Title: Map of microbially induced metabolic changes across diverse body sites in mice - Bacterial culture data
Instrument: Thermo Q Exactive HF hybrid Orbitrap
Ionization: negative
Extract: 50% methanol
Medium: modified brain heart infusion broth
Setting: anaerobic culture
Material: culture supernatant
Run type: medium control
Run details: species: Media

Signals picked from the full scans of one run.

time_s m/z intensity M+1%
282 334.100 2.7e4 -
282 248.921 2.7e4 -
282 459.244 2.6e4 -
282 322.024 2.6e4 -
282 357.142 2.6e4 -
282 294.129 2.6e4 -
282 456.209 2.6e4 -
282 368.030 2.6e4 -
282 169.958 2.2e4 -
282 258.073 2.2e4 -
282 443.176 2.1e4 -
282 406.127 2.1e4 -
282 188.941 2.0e4 -
282 172.041 1.7e4 -
282 245.061 1.6e4 -
282 127.685 1.5e4 -
282 289.879 1.5e4 -
282 128.385 1.4e4 -
282 316.150 1.4e4 -
282 401.166 1.4e4 -
282 473.059 1.3e4 -
283 317.116 7.4e4 -
283 293.141 7.0e4 -
283 295.090 5.9e4 -
283 600.307 3.9e4 43
283 228.986 3.8e4 -
283 61.997 3.3e4 -
283 85.012 3.0e4 -
283 554.129 2.9e4 -
283 225.965 2.8e4 -
283 285.061 2.2e4 -
283 529.150 2.2e4 -
283 139.006 2.2e4 -
283 296.036 2.2e4 -
283 266.983 1.9e4 -
283 339.999 1.5e4 -
283 462.019 1.5e4 -
283 265.146 1.4e4 -
283 315.118 1.4e4 -
284 228.959 6.8e4 -
284 85.999 3.9e4 -
284 328.027 2.2e4 -
284 351.999 1.8e4 -
284 124.954 1.8e4 -
284 63.992 1.6e4 -
284 442.171 1.2e4 -
284 229.936 4.3e4 -
284 246.087 3.4e4 -
284 373.991 3.4e4 -
284 375.129 3.3e4 -
284 505.192 2.9e4 -
284 442.038 2.4e4 -
284 210.957 2.2e4 -
284 318.998 2.2e4 -
284 124.991 1.8e4 -
284 214.015 1.8e4 -
284 166.008 1.7e4 -
284 269.962 1.7e4 -
284 233.935 1.5e4 -
284 358.124 1.5e4 -
284 176.997 1.3e4 -
284 328.150 1.3e4 -
284 209.949 1.2e4 -
285 406.123 8.1e4 -
285 129.041 4.7e4 -
285 96.960 3.7e4 -
285 233.929 3.5e4 -
285 411.223 3.1e4 -
285 346.972 2.9e4 -
285 290.954 1.9e4 -
285 564.164 1.8e4 -
285 591.062 1.8e4 -
285 340.077 1.8e4 -
285 130.050 1.6e4 -
285 182.009 1.5e4 -
285 214.054 1.5e4 -
285 348.969 1.4e4 -
285 494.198 1.3e4 -
285 59.996 1.3e4 -
285 297.030 1.2e4 -
285 213.123 8.8e4 17
285 235.032 6.2e4 -
285 651.327 6.1e4 37
285 310.996 5.4e4 -
285 430.082 5.4e4 -
285 503.212 3.1e4 -
285 174.040 2.7e4 -
285 124.987 2.7e4 -
285 347.045 2.7e4 -
285 154.998 2.2e4 -
285 139.003 1.9e4 -
285 415.136 1.7e4 -
285 359.001 1.6e4 -
285 213.033 1.6e4 -
285 602.280 1.6e4 -
285 364.036 1.5e4 -
285 127.655 1.4e4 -
285 252.947 1.4e4 -
285 128.416 1.3e4 -
286 216.035 6.6e4 -
286 128.023 4.8e4 -
286 229.959 3.6e4 -
286 305.113 3.3e4 -
286 267.952 3.0e4 -
286 297.078 2.7e4 -
286 88.988 2.4e4 -
286 169.025 2.1e4 -
286 261.958 2.1e4 -
286 180.052 2.1e4 -
286 314.991 1.9e4 -
286 170.023 1.9e4 -
286 199.108 1.8e4 -
286 227.066 1.8e4 -
286 219.062 1.7e4 -
286 256.962 1.6e4 -
286 183.969 1.5e4 -
286 233.971 1.4e4 -
287 374.170 8.0e4 28
287 135.044 7.1e4 -
287 422.170 6.1e4 36
287 197.042 5.8e4 -
287 276.076 3.6e4 -
287 245.113 3.1e4 -
287 128.047 2.9e4 -
287 359.144 2.4e4 -
287 128.066 1.8e4 -
287 551.212 1.7e4 -
287 446.056 1.6e4 -
287 361.008 1.5e4 -
287 201.967 1.4e4 -
287 232.081 1.3e4 -
287 231.944 1.3e4 -
287 372.158 7.9e4 22
287 423.223 5.3e4 -
287 309.094 3.8e4 -
287 128.026 3.4e4 -
287 118.926 2.1e4 -
287 332.004 1.2e4 -
288 306.967 8.1e4 -
288 211.996 6.9e4 -
288 61.997 3.7e4 -
288 455.249 2.5e4 -
288 98.949 1.7e4 -
288 191.972 1.3e4 -
288 185.993 1.2e5 -
288 278.980 1.2e5 8
288 318.736 8.7e4 -
288 424.029 6.9e4 -
288 190.071 6.8e4 -
288 265.110 4.8e4 -
288 212.001 4.0e4 -
288 187.990 3.4e4 -
288 373.123 3.0e4 -
288 227.053 2.8e4 -
288 312.975 2.3e4 -
288 436.180 1.6e4 -
288 314.098 1.4e4 -
288 381.084 1.3e4 -
289 273.964 1.1e5 -
289 338.170 9.4e4 13
289 185.056 8.3e4 -
289 256.118 7.6e4 14
289 358.142 7.6e4 -
289 260.113 5.1e4 -
289 421.181 4.6e4 22
289 270.090 4.5e4 -
289 95.013 4.0e4 -
289 547.166 3.9e4 -
289 393.186 3.6e4 -
289 334.998 3.0e4 -
289 146.923 2.7e4 -
289 518.233 2.2e4 -
289 365.118 2.0e4 -
289 273.977 2.0e4 -
289 156.030 1.5e4 -
289 277.972 1.4e4 -
289 378.983 1.3e4 -
289 244.027 1.2e4 -
290 388.186 1.1e5 16
290 243.054 5.7e4 -
290 229.959 4.7e4 -
290 61.979 4.2e4 -
290 114.027 3.9e4 -
290 291.038 3.5e4 -
290 180.878 3.0e4 -
290 89.008 2.4e4 -
290 112.971 2.3e4 -
290 243.134 2.3e4 -
290 406.142 2.2e4 -
290 397.207 2.0e4 -
290 423.196 1.7e4 -
290 376.084 1.7e4 -
290 345.129 1.5e4 -
290 79.957 1.3e4 -
290 214.973 1.2e4 -
290 144.991 2.2e4 -
290 63.992 1.7e4 -
290 237.079 1.7e4 -
290 129.936 1.6e4 -
290 107.035 1.6e4 -
290 132.038 1.2e4 -
291 85.029 1.0e5 -
291 125.024 4.5e4 -
291 244.055 2.1e4 -
291 264.009 1.9e4 -
291 83.013 1.5e4 -
291 72.017 1.3e4 -
291 273.071 1.2e4 -
291 202.928 1.2e4 -
291 130.014 1.2e5 -
291 347.093 7.0e4 -
291 310.076 5.9e4 -
291 218.032 4.6e4 -
291 207.050 4.0e4 -
291 185.948 3.8e4 -
291 309.042 3.6e4 -
291 278.069 3.3e4 -
291 207.918 2.9e4 -
291 295.946 2.8e4 -
291 165.040 2.6e4 -
291 101.980 2.4e4 -
291 308.076 1.7e4 -
291 273.108 1.6e4 -
291 163.928 1.4e4 -
291 293.113 1.2e4 -
291 291.875 1.2e4 -
291 269.113 1.2e4 -
291 427.196 1.2e4 -
292 146.965 4.4e4 -
292 369.114 3.4e4 -
292 184.072 2.4e4 -
292 387.139 2.4e4 -
292 224.826 2.4e4 -
292 192.033 1.7e4 -
292 119.946 1.5e4 -
292 122.975 1.3e4 -
293 129.975 2.9e4 -
293 445.207 1.3e4 -
293 174.001 1.2e4 -
293 441.197 3.9e4 -
293 492.218 2.2e4 -
293 332.112 2.2e4 -
293 116.006 1.9e4 -
293 463.179 1.4e4 -
293 271.985 1.2e4 -
294 375.150 8.5e4 16
294 160.007 3.9e4 -
294 187.071 3.4e4 -
294 397.171 2.1e4 -
294 311.882 1.9e4 -
294 340.069 1.4e4 -
294 286.880 1.4e4 -
294 300.043 1.4e4 -
294 316.084 1.3e4 -
294 278.062 1.3e4 -
294 344.108 4.5e4 16
294 328.150 2.7e4 -
294 159.869 2.2e4 -
294 231.955 1.5e4 -
295 283.053 4.0e4 -
295 249.807 3.3e4 -
295 240.048 2.9e4 -
295 197.056 2.7e4 -
295 366.090 2.5e4 -
295 201.801 1.8e4 -
296 305.916 2.6e4 -
296 285.144 2.4e4 -
296 300.082 1.6e4 -
296 322.064 1.4e4 -
296 313.879 1.3e4 -
296 199.804 8.5e4 -
296 351.103 5.3e4 -
296 128.008 4.5e4 -
296 185.949 3.7e4 -
296 115.040 3.2e4 -
296 151.996 2.0e4 -
296 297.092 1.7e4 -
296 97.931 1.4e4 -
296 220.813 1.3e4 -
296 246.846 1.3e4 -
297 404.181 5.4e4 20
297 339.896 4.4e4 -
297 246.097 2.3e4 -
297 317.134 2.2e4 -
297 179.011 2.1e4 -
297 125.046 2.0e4 -
297 117.030 2.0e4 -
297 239.027 1.8e4 -
297 127.051 1.7e4 -
297 74.024 1.4e4 -
297 340.150 1.4e4 -
298 118.924 4.7e4 -
298 600.247 3.7e4 34
298 413.181 2.2e4 -
298 390.115 1.5e4 -
298 244.849 1.2e4 -
298 406.142 6.2e4 22
298 508.275 3.5e4 31
298 345.129 3.1e4 -
298 159.869 2.7e4 -
299 396.114 1.1e5 15
299 303.049 6.9e4 -
299 352.088 6.4e4 -
299 447.135 5.5e4 17
299 303.919 3.4e4 -
299 330.068 3.1e4 -
299 135.031 3.1e4 -
299 552.178 2.1e4 -
299 535.152 2.0e4 -
299 418.096 2.0e4 -
299 89.040 1.8e4 -
299 331.113 1.2e4 -
300 335.059 9.3e4 15
300 375.150 7.7e4 -
300 341.893 3.9e4 -
300 397.171 3.2e4 -
300 268.069 2.6e4 -
300 362.874 2.3e4 -
300 305.046 1.9e4 -
300 413.002 1.9e4 -
300 259.815 1.7e4 -
300 357.103 1.2e4 -
300 461.181 1.2e4 -
300 348.131 9.2e4 16
300 241.082 8.8e4 11
300 373.123 7.2e4 13
300 745.354 4.2e4 42
300 456.179 3.7e4 18
300 440.067 1.7e4 -
300 218.816 1.3e4 -
301 319.095 5.5e4 13
301 246.061 5.0e4 11
301 181.071 2.1e4 -
301 275.087 1.8e4 -
301 226.082 1.5e4 -
301 232.081 1.2e4 -
301 343.890 1.2e4 -
302 132.030 8.6e4 -
302 223.071 7.9e4 -
302 257.818 5.0e4 -
302 255.821 4.6e4 -
302 180.066 4.4e4 -
302 187.041 1.4e4 -
302 168.066 1.3e4 -
302 185.949 3.7e4 -
302 209.066 1.7e4 -
302 128.062 1.5e4 -
302 242.102 1.4e4 -
303 419.155 2.4e4 -
303 375.129 2.2e4 -
303 169.834 1.2e4 -
304 334.116 5.3e4 15
304 159.869 4.6e4 -
304 361.135 3.3e4 -
304 326.090 3.2e4 -
304 411.223 3.0e4 -
304 230.012 2.4e4 -
304 353.109 2.0e4 -
304 383.155 1.7e4 -
304 328.087 1.3e4 -
305 283.067 1.2e5 9
305 346.139 7.4e4 16
305 188.948 5.5e4 -
305 187.024 1.1e5 8
305 102.948 7.7e4 -
305 249.807 5.4e4 -
305 230.066 2.3e4 -
305 582.312 2.0e4 -
305 201.039 1.6e4 -
306 167.836 3.1e4 -
306 169.833 2.6e4 -
306 381.084 2.5e4 -
306 375.139 1.6e4 -
306 115.020 1.5e4 -
307 184.072 1.1e5 6
307 228.098 9.5e4 8
307 185.949 3.7e4 -
307 455.213 3.5e4 -
307 397.207 2.6e4 -
307 136.909 1.7e4 -
307 191.931 1.5e4 -
307 92.929 1.7e4 -
308 162.838 3.9e4 -
309 311.079 3.5e4 -
309 560.208 1.3e4 -
309 421.032 1.3e4 -
309 343.089 1.0e5 -
309 159.029 5.9e4 -
309 445.153 4.3e4 -
309 551.212 3.5e4 24
309 338.098 3.2e4 -
309 360.118 3.1e4 -
309 441.233 2.8e4 -
309 324.155 1.9e4 -
309 144.959 1.5e4 -
309 377.027 1.3e4 -
309 404.144 1.2e4 -
310 218.066 1.1e5 8
310 241.082 8.3e4 -
310 176.056 5.5e4 -
